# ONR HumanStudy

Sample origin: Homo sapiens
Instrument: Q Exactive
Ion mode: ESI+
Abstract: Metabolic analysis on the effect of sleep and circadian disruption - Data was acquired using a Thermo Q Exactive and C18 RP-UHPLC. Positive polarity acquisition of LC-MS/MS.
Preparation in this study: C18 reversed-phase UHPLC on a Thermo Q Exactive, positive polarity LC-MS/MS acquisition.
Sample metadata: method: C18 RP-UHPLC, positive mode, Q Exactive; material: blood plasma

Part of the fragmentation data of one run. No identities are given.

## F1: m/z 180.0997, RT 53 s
111.9682	87
112.9678	17
123.0433	35
124.0391	34
129.9789	32
135.0551	100
136.0759	31
139.9651	19
139.9821	29
157.9757	27
157.9941	15
174.9852	31
176.9806	30
180.0997	91

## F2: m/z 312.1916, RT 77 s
95.0609	6
110.0724	23
124.0308	6
156.0777	8
221.1677	33
224.0240	7
248.1778	12
266.1899	25
267.1892	6
268.0985	9
286.1107	7
288.9303	8
294.1859	9
312.1906	100

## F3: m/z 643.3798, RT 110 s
84.0816	21
91.9265	7
102.0913	100
123.1181	23
166.1609	6
184.0862	4
235.0608	4
260.1161	24
478.4867	6

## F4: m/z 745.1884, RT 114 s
108.0442	3
124.0870	11
156.0113	11
204.0437	31
205.0468	3
279.0480	3
279.0622	5
279.0903	100
280.0931	14
281.0922	4

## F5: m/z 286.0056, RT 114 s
163.0085	6
181.0172	43
183.0354	6
184.0042	7
199.0279	100
200.0317	9
201.0461	6
217.0383	12
244.9792	9
262.9632	3
262.9890	66
263.9923	11
280.9994	49
282.0070	4

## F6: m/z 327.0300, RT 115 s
163.0085	5
181.0172	42
199.0279	91
200.0310	9
206.0117	7
217.0388	10
244.9827	13
262.9891	100
263.9920	10
280.9994	82
282.0028	8
286.0044	19
299.0137	5
304.0150	14

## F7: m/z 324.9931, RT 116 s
164.0156	13
181.0170	35
194.9739	18
196.9895	34
199.0279	72
212.9846	25
215.0006	18
220.0052	30
222.0210	32
244.9831	12
262.9889	100
280.9994	81
286.0043	22
304.0146	19

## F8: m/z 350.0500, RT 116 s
181.0172	34
199.0278	75
200.0313	6
217.0383	10
244.9790	13
262.9627	6
262.9889	100
263.9922	9
264.9903	5
280.9994	97
282.0033	9
286.0048	26
304.0149	19
308.9662	7

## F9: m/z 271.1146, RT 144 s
85.0290	1
271.1144	100

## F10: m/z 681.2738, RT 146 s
110.0725	26
152.0724	96
224.1100	26
266.1210	19
267.1170	52
268.1216	7
283.1467	6
284.1304	16
285.1223	100
286.1302	18
301.1580	22
411.1616	23
429.1643	96
430.1742	29

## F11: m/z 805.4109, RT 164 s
70.0657	3
86.0963	26
125.0009	3
130.0667	7
131.0822	3
159.0791	5
159.0936	29
170.0610	3
184.0732	100
216.1051	8
228.1001	3
246.1113	3
316.1348	5
403.1650	2

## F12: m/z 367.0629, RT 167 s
110.0725	22
143.0951	8
182.9990	26
201.0096	30
219.0201	11
239.0100	8
264.9916	25
315.8870	8
321.0308	100
322.0376	9
323.0283	7
324.0056	9
339.0423	64
362.0633	7
